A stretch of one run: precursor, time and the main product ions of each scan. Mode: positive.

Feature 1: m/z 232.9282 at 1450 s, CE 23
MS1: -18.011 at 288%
strong (>30%): 228.9660
medium (5-30%): 67.0206 102.0415 138.8924 159.8736 177.2217 232.9276

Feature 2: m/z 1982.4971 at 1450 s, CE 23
strong (>30%): 212.5236 212.8111 574.5908 806.3071 1054.9581 1446.9731 1682.1030 1689.3969 1969.9979 1978.1296

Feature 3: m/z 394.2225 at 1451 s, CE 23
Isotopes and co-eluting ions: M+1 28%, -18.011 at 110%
strong (>30%): 92.4432 95.5468 97.4632 108.9416 125.5983 296.7267

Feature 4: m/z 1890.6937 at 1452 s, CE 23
strong (>30%): 175.0842 198.7744 200.3522 202.0893 277.4044 431.4079 565.6204 1068.4886 1452.4669 1820.2638

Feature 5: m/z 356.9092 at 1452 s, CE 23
strong (>30%): 53.3634 65.2549 79.3508 85.7674 87.4571 100.7354 104.2313 193.9038 286.6309

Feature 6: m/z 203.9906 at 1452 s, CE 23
strong (>30%): 203.9906
medium (5-30%): 48.9516 67.0394

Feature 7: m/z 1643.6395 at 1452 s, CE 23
strong (>30%): 202.0893 222.8914 290.4032 363.8653 429.3304 463.4273 485.9750 508.1033 590.4692 1232.2338

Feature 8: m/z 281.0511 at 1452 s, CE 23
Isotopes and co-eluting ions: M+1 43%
strong (>30%): 75.8951 91.8871 167.9696 191.0781 202.0895 281.0517

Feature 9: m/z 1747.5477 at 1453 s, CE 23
strong (>30%): 228.9598 406.7771 553.8937 1110.4958 1221.6346 1477.6361 1643.1425
medium (5-30%): 158.2222 652.1689 759.5153

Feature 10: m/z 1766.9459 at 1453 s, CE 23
strong (>30%): 202.0894 223.5184 512.7515 589.4819 705.7761 727.6909 1100.3680 1295.2192 1303.2830 1702.6654

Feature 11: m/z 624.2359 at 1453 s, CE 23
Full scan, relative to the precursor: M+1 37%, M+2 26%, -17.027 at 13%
strong (>30%): 174.9937 344.0499 349.3925 419.0263 419.2495 427.7673 448.4500 454.1048 515.1521 525.6372

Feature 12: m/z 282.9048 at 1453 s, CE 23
strong (>30%): 150.9590 224.2143 237.8644

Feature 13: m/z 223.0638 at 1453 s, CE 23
strong (>30%): 223.0636
medium (5-30%): 51.2549 59.3886 78.8152 113.7124 120.2335 138.2615 149.2243 188.4129 201.2167

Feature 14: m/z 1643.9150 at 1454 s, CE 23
strong (>30%): 169.3460 199.8041 202.0893 679.9051 795.3424

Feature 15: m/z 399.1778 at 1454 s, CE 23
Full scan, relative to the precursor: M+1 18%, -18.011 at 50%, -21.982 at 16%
strong (>30%): 399.1777
weak (<5%): 68.0235 89.9279 92.9066 313.9167 326.3222 346.7277

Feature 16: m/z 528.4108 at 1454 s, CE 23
strong (>30%): 156.0811 262.0766 286.1440 305.9009

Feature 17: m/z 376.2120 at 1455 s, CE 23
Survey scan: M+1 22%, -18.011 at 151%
strong (>30%): 96.8720 109.0707 202.0895 228.9670 247.9831 341.0430

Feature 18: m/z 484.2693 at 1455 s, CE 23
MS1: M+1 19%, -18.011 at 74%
strong (>30%): 114.1447 248.9066 484.2753
medium (5-30%): 51.9407 292.9370 369.0786 450.9626

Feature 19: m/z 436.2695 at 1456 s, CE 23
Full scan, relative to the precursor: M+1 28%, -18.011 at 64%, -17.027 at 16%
strong (>30%): 52.8631 78.0223 167.5928 413.2134

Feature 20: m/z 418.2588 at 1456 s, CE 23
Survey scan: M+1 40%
strong (>30%): 163.8993 180.9526 202.0895 294.3475

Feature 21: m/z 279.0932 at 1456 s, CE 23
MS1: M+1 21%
strong (>30%): 279.0932
medium (5-30%): 51.0839 54.2303 58.1676 61.5240 72.2391 80.2633 81.7797 97.5187 244.2233

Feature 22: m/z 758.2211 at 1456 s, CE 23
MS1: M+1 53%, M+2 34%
strong (>30%): 281.0504 299.0617 355.0702 359.0284 415.0361 429.0888 503.1073
medium (5-30%): 149.0450 221.0849 239.0951

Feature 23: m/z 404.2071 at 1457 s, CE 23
strong (>30%): 52.0295 60.9243 175.0166 331.1456 375.9728 377.4284

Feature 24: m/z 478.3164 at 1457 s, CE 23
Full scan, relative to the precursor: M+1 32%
strong (>30%): 202.0895 228.9635 378.0601 407.7521

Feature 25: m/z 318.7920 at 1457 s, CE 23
strong (>30%): 82.0694 88.9783 156.0786 213.9616 256.2564

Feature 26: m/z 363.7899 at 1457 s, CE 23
strong (>30%): 63.4499 78.4185 86.1426 91.7264 103.7357 109.3901 120.7485 136.7571 223.1018 228.9619

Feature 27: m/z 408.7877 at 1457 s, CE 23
strong (>30%): 55.0527 61.0678 86.9410 120.9813 128.8473 141.0586 224.0850 228.9663 238.2489 318.7937

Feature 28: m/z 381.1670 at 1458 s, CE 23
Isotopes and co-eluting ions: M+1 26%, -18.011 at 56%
strong (>30%): 381.1671
medium (5-30%): 60.0471 156.1759 202.0894 222.8221 228.9652

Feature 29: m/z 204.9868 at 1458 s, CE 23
strong (>30%): 204.9868
medium (5-30%): 66.0745 88.9783 99.9480 203.0716

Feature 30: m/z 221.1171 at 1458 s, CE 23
strong (>30%): 221.1171
medium (5-30%): 69.0922 90.9767 106.9303

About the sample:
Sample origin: Homo sapiens
Mass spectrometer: Thermo Orbitrap Exploris 240
Run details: material: cultured fibroblast cells; time: 24 hours post infection; strain: HFF-hTERT fibroblasts; treatment: HCMV infection (TB40/E-GFP); chromatography: Reversed phase; Phenomenex Kinetex C18 (100 x 2.1mm,2.6um)
Data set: Measuring PC synthesis via Land Cycle in HCMV infected fibroblasts using labeled LPC(17:0).
Repository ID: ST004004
